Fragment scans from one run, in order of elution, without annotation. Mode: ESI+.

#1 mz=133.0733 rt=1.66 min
strong (>30%): 133.0763
medium (5-30%): 92.0486 131.0617 118.0521 93.0475
weak (<5%): 104.0490 110.9281 91.9878 82.0486 70.9249 59.9886 130.9905 69.0119 67.0437 117.0533

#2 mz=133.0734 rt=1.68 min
strong (>30%): 133.0764
medium (5-30%): 92.0492 131.0611 118.0524
weak (<5%): 93.0533 80.8927 55.8988 73.9084 116.0311 62.9304 91.0747 81.0413 71.9756 55.9747 105.0658 92.0203 96.1129

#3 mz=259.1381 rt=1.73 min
strong (>30%): 98.9743 158.9966 131.0609
medium (5-30%): 116.9848 241.1304 184.0974 259.1413 159.0234 158.0836 147.0688 163.0576 192.9666 139.0775 201.0945 185.1174 52.9935 159.0928 243.1467 172.1026 192.1966 197.1080 173.0804

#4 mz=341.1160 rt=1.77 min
strong (>30%): 145.0764
medium (5-30%): 146.0706 146.0962 67.8801 141.9628 279.1242 133.0779 135.0916 111.0435 116.9842 208.0683 235.1000 297.1276 177.0632 105.0312 188.2256 200.1199 153.0710 176.9177 251.0824 161.0741 239.0209

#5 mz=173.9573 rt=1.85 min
strong (>30%): 132.0686 131.0612 145.0777
medium (5-30%): 98.9735 146.0781 133.0709 119.0629 142.9764 104.0530
weak (<5%): 135.0732 161.0738 71.8896 57.0556

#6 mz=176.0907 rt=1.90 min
strong (>30%): 132.0686 145.0761 131.0609
medium (5-30%): 133.0728 119.0626 98.9736 159.0954 104.0533 146.0783 161.0715

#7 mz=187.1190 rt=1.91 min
strong (>30%): 133.0767 132.0697
medium (5-30%): 134.0807 119.0616 131.0607 159.0955 145.0150 145.0787 57.9377 131.0201 59.0633 93.0475 104.0450 139.0282 187.1206 130.0794 183.0909 103.0534 143.0549 146.0845 172.0979 108.0670

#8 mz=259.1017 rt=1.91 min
strong (>30%): 98.9739 241.0989 213.1006 131.0609
medium (5-30%): 241.1289 157.0729 197.1126 146.0834 100.9726 132.9603 133.0712 116.9862 215.1216 257.1673 217.0978 158.9975 145.0763 183.0917 242.1055 200.9870 243.1122 216.1156

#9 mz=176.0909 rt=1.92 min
strong (>30%): 132.0688 131.0599 145.0756
medium (5-30%): 133.0719 159.0919 98.9768 146.0827 119.0606
weak (<5%): 143.0582 144.0641 161.0708 168.0692

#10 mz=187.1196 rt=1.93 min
strong (>30%): 133.0772
medium (5-30%): 131.0592 132.0687 159.1055 172.1025 145.0116 163.0156 101.0146 145.0356 139.0446 104.9951 146.0223 104.0511 160.0975 104.0004 181.0169 145.9687 81.0197 144.0747 159.0898 85.0166 134.0787

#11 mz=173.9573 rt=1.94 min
strong (>30%): 132.0686 131.0601 145.0761
medium (5-30%): 133.0761 104.0486
weak (<5%): 143.0559 108.0651 146.0839 157.0760 144.0685 161.0738 171.0883 158.0812

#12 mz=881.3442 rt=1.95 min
strong (>30%): 269.1158 415.1692 270.1147
medium (5-30%): 707.2905 416.1836 561.2317 251.1092 161.0781 683.8501 562.2478 163.0580 623.0162 635.8876 101.0588 100.0438 113.0597 264.0706 294.3019 323.0720 448.8916 129.0588 167.0765

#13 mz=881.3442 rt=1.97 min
strong (>30%): 269.1154 415.1682
medium (5-30%): 561.2241 707.2737 709.3190 270.1303 113.0560 708.3049 397.1659 270.1207 167.0816 164.9243 252.0950 90.0528 253.0969 126.8723 129.0497 563.2822 251.1046 743.7761 414.8914 635.8173

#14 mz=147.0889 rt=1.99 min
strong (>30%): 132.0691 131.0609 147.0928
medium (5-30%): 119.0608 133.0722 104.0491

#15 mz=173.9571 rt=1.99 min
strong (>30%): 132.0679 145.0776 131.0606
medium (5-30%): 133.0728 146.0838 119.0588 159.0945
weak (<5%): 147.0901 161.0719 138.9581

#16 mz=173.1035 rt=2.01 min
strong (>30%): 132.0685 145.0774
medium (5-30%): 131.0600 146.0816 159.0949 158.0821 161.0713 167.0944 123.9616
weak (<5%): 95.0999 119.0598 133.0728 133.9730 131.9164 93.0496 147.0906 145.0286

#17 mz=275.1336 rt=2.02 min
strong (>30%): 132.9585 142.9563 173.9601 241.1249
medium (5-30%): 133.0770 114.9465 132.0702 131.0609 98.9739 257.1402 158.9379 159.0904 258.1411 241.1341 241.1439 146.0830 134.0826 150.9703 191.9728 247.0279 143.9605 215.1465

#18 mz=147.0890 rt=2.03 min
strong (>30%): 132.0691 131.0614
medium (5-30%): 119.0609 133.0722

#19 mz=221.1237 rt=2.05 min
strong (>30%): 145.0770
medium (5-30%): 173.1087 146.0792 132.0681 201.1035 131.0616

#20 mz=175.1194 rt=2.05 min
strong (>30%): 132.0686 131.0607 145.0771
medium (5-30%): 133.0727 159.0915 146.0841 104.0514 119.0594 132.9624 160.0952 98.9734
weak (<5%): 161.0720

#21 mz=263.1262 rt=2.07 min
strong (>30%): 248.1070 181.0823 217.1356 98.9745 145.0797 163.0216 132.0687 249.1141 173.0713 218.1400 183.0940 261.1631 146.0819 171.0984 200.9776 207.0743 227.1235 162.0423 124.0236 178.0199
medium (5-30%): 118.0427 261.1309

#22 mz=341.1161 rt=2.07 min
strong (>30%): 145.0787 135.0573
medium (5-30%): 161.0751 262.1158 279.1102 297.1382 171.0867 262.0939 120.0584 280.1334 181.9710 142.0153 264.9436 234.1089 279.1365 133.0746 224.0483 240.9556 273.1501 275.1024 142.0364 214.8812

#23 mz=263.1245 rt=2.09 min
strong (>30%): 145.0797 217.1329 248.1096
medium (5-30%): 133.0758 131.0639 98.9745 216.1294 145.0109 163.0209 243.1105 175.0853 132.0656 162.0031 199.0913 154.0690 146.0822 200.9789 119.0363 168.0856 95.9317 105.8583 190.9431

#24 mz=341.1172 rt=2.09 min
strong (>30%): 145.0772
medium (5-30%): 279.1288 119.0575 135.0530 262.0973 146.0795 161.0723 297.1380 235.1112 159.0929 265.1445 171.0920 157.1051 167.9180 280.1185 339.1509 132.9553 172.1007 120.9950 207.0971 123.0974 96.0469

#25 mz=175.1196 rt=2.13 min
strong (>30%): 132.0693 145.0760 131.0605
medium (5-30%): 159.0912 133.0721 119.0595 146.0792 160.1012
weak (<5%): 98.9736 170.0809

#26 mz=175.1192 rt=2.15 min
strong (>30%): 132.0686 145.0774 159.0934 131.0618 160.1005
medium (5-30%): 119.0607 158.0849 133.0728 146.0824 172.0991 104.0453
weak (<5%): 98.9769 173.1036 161.1027

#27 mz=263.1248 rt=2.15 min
strong (>30%): 248.1070 217.1315 145.0760 159.0974 133.0816 163.0167 203.1171 158.0863 243.1147 202.1055 183.0968 181.0761 181.0334 175.1003 216.1202 208.9583 74.0146 199.1301 132.0702 191.0876 99.9762 120.0694

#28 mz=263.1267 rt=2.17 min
strong (>30%): 145.0772 203.1213 243.1477 185.1092 146.0824 201.1429 159.0594 186.1091 199.1240 215.1202 248.1026 119.0616 132.9622 163.0196 197.1119 245.1271 225.1010 174.0072 211.1228 199.1591 156.9257 148.9366

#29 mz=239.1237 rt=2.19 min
strong (>30%): 224.1068 98.9751 222.1071 183.0944 195.0932 133.0781 105.0466 182.0832
medium (5-30%): 223.1113 106.0650 132.0641 180.9744 221.0885 181.0737 108.0666 99.9778 195.1246 206.0822 211.0876 154.0643 184.1001 142.0624

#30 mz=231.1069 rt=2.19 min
strong (>30%): 132.0682 185.1092 169.0777 131.0605 213.1018 183.0948 145.0788
medium (5-30%): 170.0866 132.9627 131.9525 150.9646 214.1318 195.0975 172.0840 186.1127 104.0489 158.0874 156.0639 213.1374 136.9237 119.0596 188.0456

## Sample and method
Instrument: impact
Preparation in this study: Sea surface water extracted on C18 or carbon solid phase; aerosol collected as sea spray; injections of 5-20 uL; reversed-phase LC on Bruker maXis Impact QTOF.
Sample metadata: extract: aerosol headspace collection; method: injection 5 uL; material: sea spray aerosol
Study: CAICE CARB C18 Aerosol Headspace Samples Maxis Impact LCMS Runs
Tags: CAICE
Accession: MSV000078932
